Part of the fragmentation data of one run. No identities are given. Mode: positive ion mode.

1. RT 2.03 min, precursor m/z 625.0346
393.9688 = 0.040; 455.9853 = 0.033; 475.9893 = 0.033; 477.9871 = 0.074; 540.0043 = 0.149;
541.0050 = 0.046; 558.0146 = 0.044; 622.0281 = 1.000; 623.0300 = 0.350

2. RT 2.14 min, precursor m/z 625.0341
393.9692 = 0.041; 455.9859 = 0.030; 475.9912 = 0.031; 477.9865 = 0.061; 540.0045 = 0.152;
541.0072 = 0.031; 558.0146 = 0.048; 622.0276 = 1.000; 623.0299 = 0.336

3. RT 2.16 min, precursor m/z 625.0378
393.9693 = 0.043; 415.9689 = 0.033; 455.9850 = 0.035; 475.9929 = 0.039; 477.9877 = 0.070;
540.0042 = 0.154; 541.0065 = 0.040; 558.0152 = 0.047; 622.0278 = 1.000; 623.0295 = 0.355

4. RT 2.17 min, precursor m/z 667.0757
169.1335 = 0.047; 251.8495 = 0.047; 252.9390 = 0.053; 254.8298 = 0.052; 267.9894 = 0.045;
289.9469 = 0.052; 316.9873 = 0.045; 365.1079 = 0.076; 386.0348 = 0.050; 400.3736 = 0.048;
499.0829 = 0.056; 517.2069 = 0.046; 539.9966 = 0.146; 597.8147 = 0.045; 602.0114 = 0.044;
622.0266 = 1.000; 623.0272 = 0.177; 624.0159 = 0.052

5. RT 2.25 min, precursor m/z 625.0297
393.9694 = 0.038; 455.9857 = 0.031; 475.9912 = 0.038; 477.9869 = 0.059; 540.0044 = 0.140;
541.0081 = 0.045; 558.0150 = 0.050; 622.0278 = 1.000; 623.0304 = 0.354

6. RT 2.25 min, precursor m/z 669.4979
99.9912 = 0.076; 124.0405 = 0.101; 145.0114 = 0.062; 163.1460 = 0.066; 213.0235 = 0.077;
269.9256 = 0.068; 292.2359 = 0.084; 294.0908 = 0.070; 341.2227 = 0.094; 355.1196 = 0.062;
390.8572 = 0.075; 411.1238 = 0.074; 425.2568 = 0.074; 495.0366 = 0.066; 540.0062 = 0.089;
622.0250 = 1.000; 623.0316 = 0.260; 627.4948 = 0.068

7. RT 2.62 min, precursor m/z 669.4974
292.9567 = 0.079; 302.0972 = 0.089; 340.9363 = 0.114; 352.9466 = 0.106; 357.1077 = 0.079;
393.9679 = 0.085; 415.0506 = 0.093; 455.9878 = 0.078; 494.2408 = 0.083; 519.9905 = 0.094;
540.0008 = 0.102; 558.0248 = 0.101; 589.8126 = 0.087; 610.4388 = 0.089; 622.0256 = 1.000;
623.0282 = 0.395; 623.0859 = 0.089; 624.0281 = 0.101

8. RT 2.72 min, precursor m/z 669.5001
125.1210 = 0.086; 261.9708 = 0.090; 267.1440 = 0.085; 305.0480 = 0.079; 325.0215 = 0.079;
336.9622 = 0.088; 349.9841 = 0.079; 406.9791 = 0.085; 437.1400 = 0.091; 456.2711 = 0.079;
477.9909 = 0.112; 519.9998 = 0.084; 539.9861 = 0.095; 602.0186 = 0.130; 622.0215 = 1.000;
623.0260 = 0.248; 623.0740 = 0.083; 624.0361 = 0.130

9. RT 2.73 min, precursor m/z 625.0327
393.9686 = 0.040; 455.9845 = 0.037; 475.9914 = 0.038; 477.9876 = 0.057; 540.0047 = 0.129;
541.0086 = 0.032; 558.0147 = 0.051; 622.0278 = 1.000; 623.0308 = 0.322

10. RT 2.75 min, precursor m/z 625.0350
393.9690 = 0.043; 455.9845 = 0.036; 475.9920 = 0.037; 477.9861 = 0.066; 540.0045 = 0.148;
541.0085 = 0.039; 558.0153 = 0.046; 622.0285 = 1.000; 623.0301 = 0.345

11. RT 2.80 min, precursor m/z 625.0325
393.9682 = 0.042; 455.9848 = 0.037; 475.9934 = 0.048; 477.9882 = 0.057; 540.0043 = 0.163;
541.0052 = 0.036; 558.0149 = 0.044; 622.0286 = 1.000; 623.0304 = 0.334

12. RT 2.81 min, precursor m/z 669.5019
80.9539 = 0.136; 239.0237 = 0.086; 354.0118 = 0.098; 358.9168 = 0.082; 389.0439 = 0.086;
416.8142 = 0.082; 420.8822 = 0.088; 421.7145 = 0.080; 428.0077 = 0.091; 456.0031 = 0.090;
476.0980 = 0.087; 489.0226 = 0.083; 507.3094 = 0.082; 540.0063 = 0.102; 558.0117 = 0.084;
622.0271 = 1.000; 622.1008 = 0.096; 623.0310 = 0.142

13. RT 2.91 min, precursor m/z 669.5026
82.9476 = 0.091; 191.9526 = 0.081; 206.8746 = 0.066; 228.1005 = 0.073; 231.0279 = 0.071;
248.9746 = 0.067; 323.2144 = 0.093; 331.9602 = 0.064; 337.9883 = 0.092; 400.9863 = 0.071;
408.1429 = 0.068; 455.9925 = 0.070; 457.9861 = 0.073; 540.0049 = 0.176; 565.9556 = 0.064;
602.0212 = 0.119; 622.0276 = 1.000; 623.0289 = 0.261

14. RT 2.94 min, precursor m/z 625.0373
331.9528 = 0.036; 393.9684 = 0.039; 455.9846 = 0.035; 475.9914 = 0.042; 477.9876 = 0.060;
540.0050 = 0.129; 541.0074 = 0.038; 558.0154 = 0.045; 622.0283 = 1.000; 623.0300 = 0.346

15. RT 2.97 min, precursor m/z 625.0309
393.9700 = 0.041; 475.9906 = 0.037; 477.9872 = 0.047; 540.0033 = 0.134; 541.0067 = 0.041;
558.0136 = 0.051; 622.0278 = 1.000; 623.0300 = 0.353

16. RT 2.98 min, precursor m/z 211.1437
82.0666 = 0.185; 84.0794 = 0.147; 96.0789 = 0.162; 98.0602 = 0.391; 109.0796 = 0.164;
110.0723 = 0.168; 114.0918 = 0.437; 138.1295 = 0.303; 151.0574 = 0.156; 154.0730 = 1.000;
155.0763 = 0.212; 155.1546 = 0.458; 167.0616 = 0.229; 167.1541 = 0.145; 183.1475 = 0.340;
184.1483 = 0.155; 194.1156 = 0.242; 211.1408 = 0.553

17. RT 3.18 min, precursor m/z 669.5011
211.1449 = 0.099; 245.9540 = 0.095; 324.2301 = 0.133; 342.2664 = 0.108; 363.0485 = 0.113;
455.9825 = 0.099; 477.9926 = 0.164; 483.8846 = 0.104; 508.1739 = 0.097; 529.7314 = 0.127;
539.9999 = 0.267; 558.0203 = 0.113; 574.8473 = 0.095; 581.9895 = 0.104; 602.0321 = 0.226;
622.0289 = 1.000; 623.0260 = 0.223; 647.8029 = 0.110

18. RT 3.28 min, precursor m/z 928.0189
215.2285 = 0.042; 261.2832 = 0.082; 285.0634 = 0.045; 307.0017 = 1.000; 308.0013 = 0.133;
308.9985 = 0.293; 309.0507 = 0.069; 310.0014 = 0.065; 322.9730 = 0.042; 358.9868 = 0.060;
485.9553 = 0.043; 608.9532 = 0.060; 612.8385 = 0.042; 622.0304 = 0.070; 624.9814 = 0.060;
644.0093 = 0.176; 645.0178 = 0.053; 665.9187 = 0.044

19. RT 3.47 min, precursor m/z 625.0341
393.9700 = 0.036; 455.9871 = 0.040; 475.9920 = 0.043; 477.9874 = 0.058; 540.0038 = 0.141;
541.0054 = 0.034; 558.0138 = 0.042; 622.0278 = 1.000; 623.0303 = 0.349

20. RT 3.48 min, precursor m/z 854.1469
120.0835 = 0.149; 175.0842 = 0.162; 234.0105 = 0.134; 330.0076 = 0.134; 347.9829 = 0.169;
385.0787 = 0.145; 404.1212 = 0.134; 434.0455 = 0.184; 487.5252 = 0.140; 533.8066 = 0.140;
571.2788 = 0.169; 602.0458 = 0.140; 622.0187 = 0.254; 644.0085 = 1.000; 644.1606 = 0.140;
645.0035 = 0.202; 774.9523 = 0.132; 792.0555 = 0.178

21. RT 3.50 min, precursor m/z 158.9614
101.9326 = 0.109; 115.0511 = 0.084; 128.0485 = 0.075; 130.0653 = 1.000; 131.0735 = 0.107;
132.0904 = 0.089; 137.9522 = 0.109; 142.0563 = 0.079

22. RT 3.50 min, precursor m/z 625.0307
393.9684 = 0.042; 455.9867 = 0.034; 475.9915 = 0.032; 477.9874 = 0.066; 540.0045 = 0.141;
541.0085 = 0.040; 558.0143 = 0.050; 622.0279 = 1.000; 623.0300 = 0.324

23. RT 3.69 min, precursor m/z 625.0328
331.9507 = 0.032; 393.9676 = 0.042; 477.9864 = 0.059; 540.0035 = 0.155; 541.0059 = 0.038;
558.0143 = 0.040; 622.0277 = 1.000; 623.0294 = 0.330

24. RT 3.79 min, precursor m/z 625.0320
393.9682 = 0.039; 415.9691 = 0.032; 455.9851 = 0.032; 475.9927 = 0.038; 477.9877 = 0.068;
540.0037 = 0.145; 541.0058 = 0.044; 558.0135 = 0.056; 622.0280 = 1.000; 623.0308 = 0.339

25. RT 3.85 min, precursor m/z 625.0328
331.9544 = 0.031; 393.9691 = 0.047; 415.9718 = 0.033; 455.9857 = 0.033; 475.9921 = 0.049;
477.9885 = 0.069; 540.0037 = 0.151; 541.0066 = 0.035; 558.0123 = 0.055; 622.0287 = 1.000;
623.0302 = 0.342

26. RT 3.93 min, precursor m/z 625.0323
331.9524 = 0.030; 393.9699 = 0.042; 455.9843 = 0.034; 475.9908 = 0.040; 477.9882 = 0.059;
540.0034 = 0.137; 541.0086 = 0.031; 558.0145 = 0.042; 622.0280 = 1.000; 623.0303 = 0.348

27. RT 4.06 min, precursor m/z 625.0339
331.9537 = 0.030; 393.9685 = 0.033; 455.9857 = 0.038; 475.9927 = 0.033; 477.9880 = 0.053;
540.0043 = 0.156; 541.0069 = 0.034; 558.0162 = 0.042; 622.0287 = 1.000; 623.0308 = 0.349

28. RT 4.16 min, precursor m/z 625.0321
393.9695 = 0.034; 475.9924 = 0.037; 477.9882 = 0.054; 540.0060 = 0.132; 541.0057 = 0.038;
558.0134 = 0.040; 622.0284 = 1.000; 623.0306 = 0.309

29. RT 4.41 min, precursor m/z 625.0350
393.9688 = 0.042; 413.9754 = 0.031; 455.9844 = 0.038; 475.9901 = 0.042; 477.9875 = 0.064;
540.0045 = 0.149; 541.0062 = 0.040; 558.0135 = 0.056; 622.0280 = 1.000; 623.0306 = 0.386

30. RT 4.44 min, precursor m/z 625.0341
393.9698 = 0.043; 475.9927 = 0.031; 477.9872 = 0.053; 540.0046 = 0.141; 541.0074 = 0.033;
558.0146 = 0.063; 622.0284 = 1.000; 623.0305 = 0.346

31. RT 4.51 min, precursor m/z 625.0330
331.9534 = 0.032; 393.9703 = 0.043; 413.9750 = 0.031; 455.9855 = 0.033; 475.9921 = 0.034;
477.9880 = 0.062; 540.0046 = 0.171; 541.0070 = 0.035; 558.0146 = 0.049; 622.0278 = 1.000;
623.0302 = 0.358

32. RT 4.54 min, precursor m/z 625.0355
393.9701 = 0.050; 413.9760 = 0.037; 455.9854 = 0.030; 475.9921 = 0.047; 477.9886 = 0.067;
540.0046 = 0.153; 541.0072 = 0.043; 558.0143 = 0.056; 622.0281 = 1.000; 623.0309 = 0.396

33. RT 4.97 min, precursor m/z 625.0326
331.9521 = 0.033; 393.9697 = 0.033; 455.9848 = 0.035; 475.9928 = 0.030; 477.9878 = 0.050;
540.0047 = 0.140; 541.0071 = 0.031; 558.0143 = 0.052; 622.0286 = 1.000; 623.0314 = 0.317

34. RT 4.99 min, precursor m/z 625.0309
393.9693 = 0.041; 415.9690 = 0.033; 455.9854 = 0.030; 477.9875 = 0.071; 540.0054 = 0.111;
541.0062 = 0.039; 558.0169 = 0.046; 622.0283 = 1.000; 623.0308 = 0.325

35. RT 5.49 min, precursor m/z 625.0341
393.9695 = 0.045; 455.9872 = 0.039; 475.9919 = 0.034; 477.9883 = 0.065; 540.0062 = 0.150;
541.0075 = 0.035; 558.0150 = 0.051; 622.0286 = 1.000; 623.0309 = 0.361

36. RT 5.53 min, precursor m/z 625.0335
331.9530 = 0.032; 393.9681 = 0.042; 413.9765 = 0.031; 415.9708 = 0.033; 455.9852 = 0.033;
475.9914 = 0.042; 477.9883 = 0.078; 540.0057 = 0.144; 541.0078 = 0.047; 558.0167 = 0.066;
622.0284 = 1.000; 623.0316 = 0.367

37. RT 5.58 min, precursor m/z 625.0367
393.9692 = 0.031; 475.9925 = 0.039; 477.9864 = 0.065; 540.0040 = 0.147; 541.0064 = 0.043;
558.0147 = 0.057; 622.0287 = 1.000; 623.0314 = 0.352

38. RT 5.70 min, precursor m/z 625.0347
331.9536 = 0.035; 393.9688 = 0.044; 455.9851 = 0.037; 475.9919 = 0.045; 477.9898 = 0.071;
540.0046 = 0.136; 541.0068 = 0.040; 558.0134 = 0.053; 622.0278 = 1.000; 623.0303 = 0.380

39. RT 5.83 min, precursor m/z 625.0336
393.9673 = 0.049; 413.9748 = 0.032; 455.9860 = 0.045; 475.9905 = 0.030; 477.9870 = 0.051;
540.0050 = 0.189; 541.0070 = 0.046; 558.0141 = 0.056; 622.0278 = 1.000; 623.0316 = 0.361

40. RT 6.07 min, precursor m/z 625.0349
393.9706 = 0.043; 415.9712 = 0.031; 455.9869 = 0.042; 475.9922 = 0.039; 477.9886 = 0.057;
540.0058 = 0.168; 541.0101 = 0.048; 558.0146 = 0.054; 622.0286 = 1.000; 623.0309 = 0.378

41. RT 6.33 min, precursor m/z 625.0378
393.9702 = 0.037; 455.9857 = 0.033; 475.9926 = 0.032; 477.9887 = 0.051; 540.0048 = 0.163;
541.0064 = 0.038; 558.0159 = 0.045; 622.0283 = 1.000; 623.0312 = 0.334

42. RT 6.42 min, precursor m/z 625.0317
393.9677 = 0.040; 415.9706 = 0.043; 455.9856 = 0.035; 475.9914 = 0.038; 477.9868 = 0.080;
540.0051 = 0.145; 541.0078 = 0.040; 558.0155 = 0.051; 622.0286 = 1.000; 623.0312 = 0.406

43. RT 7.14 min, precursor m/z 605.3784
123.1215 = 0.046; 201.0273 = 0.051; 204.0201 = 0.044; 252.2380 = 0.049; 283.0635 = 0.051;
297.0553 = 0.060; 301.1396 = 0.350; 302.1411 = 0.136; 313.2053 = 0.043; 324.8393 = 0.044;
325.2119 = 0.119; 326.2142 = 0.092; 327.2284 = 1.000; 327.2908 = 0.047; 328.2299 = 0.219;
329.2393 = 0.071; 335.2172 = 0.043; 345.2249 = 0.049

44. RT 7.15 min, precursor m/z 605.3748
177.0361 = 0.054; 183.0127 = 0.065; 221.1064 = 0.051; 244.8987 = 0.059; 247.0560 = 0.051;
284.6912 = 0.050; 293.0458 = 0.051; 301.1410 = 0.349; 302.1449 = 0.133; 313.2054 = 0.051;
325.2138 = 0.434; 326.2088 = 0.078; 327.2283 = 1.000; 328.2313 = 0.202; 329.2441 = 0.073;
331.1825 = 0.063; 399.2137 = 0.057; 567.3287 = 0.053

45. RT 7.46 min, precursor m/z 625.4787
327.2292 = 0.083; 331.9547 = 0.037; 393.9680 = 0.048; 413.9804 = 0.047; 455.9862 = 0.039;
475.9938 = 0.036; 477.9844 = 0.077; 540.0043 = 0.186; 541.0072 = 0.058; 558.0135 = 0.065;
622.0286 = 1.000; 623.0304 = 0.487

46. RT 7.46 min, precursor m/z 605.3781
132.9922 = 0.057; 133.0885 = 0.055; 205.0777 = 0.044; 245.9357 = 0.047; 251.1346 = 0.047;
301.1380 = 0.242; 305.1458 = 0.052; 305.2457 = 0.047; 307.2177 = 0.048; 321.2411 = 0.054;
324.2521 = 0.048; 327.2285 = 1.000; 328.2321 = 0.423; 329.2376 = 0.079; 335.1248 = 0.056;
381.3631 = 0.054; 415.1406 = 0.046; 569.4471 = 0.047

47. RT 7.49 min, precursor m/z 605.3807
95.0859 = 0.044; 129.0696 = 0.047; 149.1265 = 0.045; 211.0413 = 0.044; 301.1392 = 0.260;
302.1512 = 0.061; 309.1899 = 0.053; 311.2490 = 0.078; 315.2385 = 0.063; 321.2361 = 0.085;
325.2074 = 0.050; 327.2285 = 1.000; 327.2697 = 0.052; 327.3178 = 0.054; 328.2310 = 0.235;
329.2362 = 0.083; 353.2200 = 0.061; 355.2144 = 0.043

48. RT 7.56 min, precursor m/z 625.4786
327.2289 = 0.115; 393.9702 = 0.040; 413.9759 = 0.031; 415.9716 = 0.030; 475.9930 = 0.039;
477.9892 = 0.058; 540.0048 = 0.169; 541.0085 = 0.057; 558.0148 = 0.056; 622.0284 = 1.000;
623.0310 = 0.489

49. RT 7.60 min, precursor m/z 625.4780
327.2273 = 0.049; 328.2354 = 0.033; 331.9520 = 0.031; 351.9601 = 0.034; 393.9715 = 0.059;
413.9767 = 0.031; 415.9700 = 0.041; 455.9879 = 0.044; 475.9920 = 0.038; 477.9891 = 0.060;
540.0059 = 0.130; 541.0080 = 0.051; 558.0151 = 0.053; 622.0279 = 1.000; 623.0302 = 0.494

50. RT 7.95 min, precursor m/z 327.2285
89.0539 = 0.073; 93.0731 = 0.076; 95.0861 = 0.258; 96.0868 = 0.076; 97.0998 = 0.093;
117.0762 = 0.085; 123.1141 = 0.101; 125.0946 = 0.076; 133.1023 = 0.081; 135.1155 = 0.087;
142.0849 = 0.088; 161.0434 = 0.073; 177.1658 = 0.073; 256.2634 = 0.092; 285.2769 = 0.321;
286.2800 = 0.092; 325.2146 = 0.091; 327.2276 = 1.000

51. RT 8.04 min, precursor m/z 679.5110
305.2446 = 0.121; 351.2495 = 1.000; 352.2534 = 0.224; 353.2533 = 0.031

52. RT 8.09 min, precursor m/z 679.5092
305.2441 = 0.100; 349.2377 = 0.049; 349.2661 = 0.039; 351.2487 = 1.000; 352.2522 = 0.237;
353.2591 = 0.055

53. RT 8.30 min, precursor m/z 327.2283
85.1014 = 0.160; 89.0596 = 0.117; 104.0610 = 0.127; 109.1027 = 0.204; 121.1029 = 0.138;
123.1304 = 0.127; 124.0873 = 0.132; 135.1142 = 0.106; 163.0829 = 0.106; 230.8641 = 0.117;
239.2486 = 0.127; 251.9100 = 0.113; 255.1954 = 0.108; 266.1383 = 0.110; 285.2819 = 0.225;
301.1417 = 0.108; 325.2128 = 0.131; 327.2274 = 1.000

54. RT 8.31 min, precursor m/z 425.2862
98.9645 = 0.065; 132.9556 = 0.065; 133.0477 = 0.078; 149.0513 = 0.067; 150.0528 = 0.067;
156.9754 = 0.068; 170.9898 = 0.063; 173.0128 = 0.075; 174.9981 = 0.066; 191.0205 = 0.069;
221.0888 = 0.072; 245.0979 = 0.065; 313.3746 = 0.074; 324.3293 = 0.114; 331.7906 = 0.070;
377.3333 = 0.072; 378.2215 = 0.067; 425.2844 = 1.000

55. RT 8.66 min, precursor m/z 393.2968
116.9816 = 0.073; 121.0325 = 0.059; 145.0165 = 0.072; 149.0233 = 1.000; 150.0275 = 0.078;
159.0291 = 0.073; 167.0316 = 0.116; 170.9927 = 0.155; 173.0074 = 0.097; 198.9956 = 0.073;
199.0256 = 0.059; 206.1122 = 0.057; 209.0161 = 0.058; 213.0425 = 0.059; 253.0911 = 0.079;
302.1426 = 0.058; 332.1743 = 0.059; 393.2940 = 0.182

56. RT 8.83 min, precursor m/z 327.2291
81.0739 = 0.125; 85.0666 = 0.141; 91.0553 = 0.105; 105.0692 = 0.107; 109.0986 = 0.090;
149.1386 = 0.120; 189.1624 = 0.104; 221.2247 = 0.093; 230.0474 = 0.102; 235.8876 = 0.110;
235.9151 = 0.098; 243.8826 = 0.102; 252.8794 = 0.087; 253.9046 = 0.093; 285.2806 = 0.098;
325.2084 = 0.132; 325.2161 = 0.131; 327.2285 = 1.000

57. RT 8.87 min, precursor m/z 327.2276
95.0840 = 0.070; 99.0831 = 0.065; 103.0745 = 0.119; 109.0965 = 0.119; 111.1155 = 0.075;
123.1149 = 0.071; 133.1022 = 0.070; 178.8896 = 0.070; 189.0120 = 0.072; 201.1626 = 0.086;
215.8912 = 0.075; 230.8735 = 0.080; 233.8960 = 0.067; 265.1242 = 0.067; 282.2916 = 0.087;
294.1322 = 0.087; 325.2595 = 0.075; 327.2284 = 1.000

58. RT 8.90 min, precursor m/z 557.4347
101.0696 = 0.105; 125.0612 = 0.092; 163.0753 = 0.082; 204.1053 = 0.082; 208.0632 = 0.102;
219.1100 = 0.082; 247.1311 = 0.089; 263.8602 = 0.079; 279.1444 = 0.082; 285.1342 = 0.086;
319.2569 = 0.094; 340.9848 = 0.083; 371.2530 = 0.098; 409.2647 = 0.089; 503.1284 = 0.091;
542.2771 = 0.080; 555.3799 = 0.096; 557.4354 = 1.000

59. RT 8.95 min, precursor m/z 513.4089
81.0953 = 0.039; 116.0729 = 0.037; 119.0836 = 0.036; 162.9103 = 0.036; 164.9182 = 0.039;
185.8796 = 0.035; 237.1041 = 0.037; 256.2580 = 0.069; 283.2643 = 0.042; 305.2447 = 0.043;
328.2300 = 0.040; 337.9888 = 0.038; 346.0872 = 0.040; 373.3162 = 0.036; 443.1374 = 0.037;
469.3762 = 0.059; 481.3132 = 0.044; 513.4102 = 1.000

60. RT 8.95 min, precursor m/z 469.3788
112.0414 = 0.110; 124.9634 = 0.118; 125.0967 = 0.107; 133.0976 = 0.101; 135.1256 = 0.141;
146.9088 = 0.123; 163.9165 = 0.103; 175.1501 = 0.103; 176.0087 = 0.123; 213.1022 = 0.118;
223.1446 = 0.116; 233.1257 = 0.127; 271.0310 = 0.127; 285.1529 = 0.103; 287.1699 = 0.125;
311.1472 = 0.105; 441.2898 = 0.141; 469.3858 = 1.000

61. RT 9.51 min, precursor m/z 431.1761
95.0509 = 0.036; 107.0773 = 0.035; 123.0772 = 0.034; 125.0588 = 0.034; 146.1051 = 0.039;
173.0988 = 0.040; 180.0051 = 0.035; 189.1375 = 0.037; 197.0143 = 0.037; 213.0091 = 0.038;
223.2423 = 0.035; 230.0018 = 0.035; 265.1627 = 0.032; 415.1494 = 0.073; 416.1512 = 0.094;
429.3050 = 0.064; 429.3812 = 0.034; 431.1773 = 1.000

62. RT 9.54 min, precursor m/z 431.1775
82.9875 = 0.062; 84.0447 = 0.063; 107.0876 = 0.059; 120.0852 = 0.057; 132.0995 = 0.053;
147.9537 = 0.069; 149.0206 = 0.065; 150.9890 = 0.071; 173.0961 = 0.061; 179.0011 = 0.054;
216.1947 = 0.058; 267.1050 = 0.053; 271.1714 = 0.062; 302.1665 = 0.055; 335.1622 = 0.055;
384.3183 = 0.060; 416.1522 = 0.058; 431.1761 = 1.000

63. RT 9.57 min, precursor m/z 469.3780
102.0631 = 0.063; 104.9712 = 0.054; 154.0847 = 0.059; 199.0871 = 0.053; 215.1846 = 0.059;
247.1744 = 0.052; 257.2184 = 0.054; 275.1465 = 0.067; 280.9568 = 0.053; 285.0766 = 0.053;
287.1733 = 0.053; 344.2993 = 0.068; 422.8092 = 0.069; 429.1783 = 0.052; 450.4601 = 0.059;
466.5307 = 0.129; 467.4503 = 0.073; 469.3823 = 1.000

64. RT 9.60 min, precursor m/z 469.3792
95.0838 = 0.092; 135.1231 = 0.089; 139.1407 = 0.068; 161.1112 = 0.080; 165.0941 = 0.075;
177.1602 = 0.065; 190.0927 = 0.071; 229.1073 = 0.070; 232.1834 = 0.071; 233.2326 = 0.068;
259.2467 = 0.077; 287.1756 = 0.273; 330.1699 = 0.084; 388.7578 = 0.076; 466.2607 = 0.085;
466.5384 = 0.098; 467.5353 = 0.081; 469.3814 = 1.000

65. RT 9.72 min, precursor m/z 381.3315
97.0986 = 0.104; 109.0569 = 0.093; 109.1031 = 0.092; 124.0694 = 0.095; 127.0786 = 0.144;
149.0753 = 0.106; 159.0816 = 0.092; 175.1078 = 0.087; 180.1358 = 0.104; 199.0871 = 0.101;
211.1507 = 0.093; 243.1750 = 0.099; 269.1132 = 0.095; 321.3052 = 0.087; 340.3546 = 0.125;
364.2274 = 0.090; 379.2943 = 0.096; 381.3325 = 1.000

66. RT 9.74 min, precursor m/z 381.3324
83.0889 = 0.151; 95.0866 = 0.165; 100.1127 = 0.149; 105.9654 = 0.133; 114.0885 = 0.241;
121.1027 = 0.183; 155.0881 = 0.135; 156.1742 = 0.120; 177.0914 = 0.130; 200.1037 = 0.125;
231.2122 = 0.129; 241.0501 = 0.130; 273.2155 = 0.126; 338.3413 = 0.241; 340.3568 = 0.205;
346.1571 = 0.139; 364.3221 = 0.120; 381.3326 = 1.000

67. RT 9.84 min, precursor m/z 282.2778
93.0742 = 0.616; 95.0974 = 0.409; 99.0830 = 0.440; 106.0636 = 0.591; 117.0682 = 0.422;
121.0318 = 0.440; 121.1000 = 1.000; 134.0962 = 0.812; 137.0710 = 0.434; 159.1182 = 0.478;
167.0831 = 0.554; 183.0796 = 0.434; 197.1230 = 0.434; 199.1479 = 0.635; 201.1329 = 0.547;
210.1293 = 0.724; 212.1182 = 0.434; 237.8910 = 0.453

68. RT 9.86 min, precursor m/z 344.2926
89.0613 = 0.101; 91.0532 = 0.081; 121.1027 = 0.069; 125.0632 = 0.093; 135.0862 = 0.074;
145.1048 = 0.069; 149.1384 = 0.070; 151.0329 = 0.086; 174.1044 = 0.079; 175.8398 = 0.074;
205.1741 = 0.080; 215.1263 = 0.076; 245.1903 = 0.081; 256.2119 = 0.072; 284.3051 = 0.074;
327.2085 = 0.085; 328.2151 = 0.073; 344.2933 = 1.000

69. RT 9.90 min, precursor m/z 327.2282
95.0956 = 0.093; 98.9841 = 0.182; 109.0631 = 0.077; 109.1025 = 0.092; 123.0816 = 0.073;
125.0966 = 0.071; 125.1388 = 0.087; 141.0700 = 0.069; 167.0923 = 0.104; 177.1640 = 0.070;
181.1028 = 0.071; 211.1102 = 0.079; 228.1185 = 0.074; 239.1436 = 0.073; 256.2628 = 0.153;
265.2565 = 0.085; 284.2993 = 0.071; 327.2264 = 1.000

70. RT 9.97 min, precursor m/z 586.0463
123.0133 = 0.106; 123.1213 = 0.150; 137.0245 = 0.108; 165.0865 = 0.122; 175.0158 = 0.122;
186.0800 = 0.109; 225.9630 = 0.115; 329.9520 = 0.136; 373.9601 = 0.125; 393.9710 = 0.184;
413.9755 = 0.122; 455.9814 = 0.212; 475.9959 = 0.274; 477.9737 = 0.117; 558.0125 = 1.000;
558.9965 = 0.122; 559.0286 = 0.155; 586.0491 = 0.323

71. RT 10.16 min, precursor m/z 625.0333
393.9680 = 0.046; 475.9917 = 0.044; 477.9866 = 0.056; 540.0038 = 0.148; 541.0070 = 0.045;
558.0135 = 0.046; 622.0276 = 1.000; 623.0302 = 0.387

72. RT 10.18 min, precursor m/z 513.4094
95.0838 = 0.081; 101.0695 = 0.065; 111.1217 = 0.069; 138.0549 = 0.077; 266.1898 = 0.063;
274.2802 = 0.075; 319.8020 = 0.102; 326.0833 = 0.077; 327.2273 = 0.069; 328.2694 = 0.069;
352.2564 = 0.072; 426.8004 = 0.068; 468.4137 = 0.127; 469.3119 = 0.089; 469.3669 = 0.161;
470.3838 = 0.090; 511.7967 = 0.075; 513.4086 = 1.000

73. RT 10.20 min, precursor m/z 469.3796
81.0720 = 0.067; 97.0654 = 0.056; 128.0688 = 0.052; 148.1231 = 0.054; 159.1293 = 0.056;
160.0735 = 0.055; 164.0921 = 0.062; 188.1029 = 0.056; 205.1259 = 0.089; 217.1692 = 0.062;
233.1324 = 0.059; 263.2305 = 0.052; 287.1678 = 0.077; 313.1313 = 0.055; 354.3738 = 0.053;
422.3111 = 0.053; 467.5267 = 0.072; 469.3845 = 1.000

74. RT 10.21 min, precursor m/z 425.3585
105.0283 = 0.083; 109.1005 = 0.097; 135.0770 = 0.076; 152.0265 = 0.098; 170.9974 = 0.076;
237.0520 = 0.081; 237.2295 = 0.074; 239.0332 = 0.076; 245.1198 = 0.075; 255.0808 = 0.086;
291.1329 = 0.076; 310.1871 = 0.075; 319.1891 = 0.082; 333.1422 = 0.081; 367.2459 = 0.111;
422.3065 = 0.152; 423.3125 = 0.277; 425.3578 = 1.000

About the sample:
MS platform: maXis
Sample: run type: blank
Dataset: Cave Bacteria Metabolic Profiling
Repository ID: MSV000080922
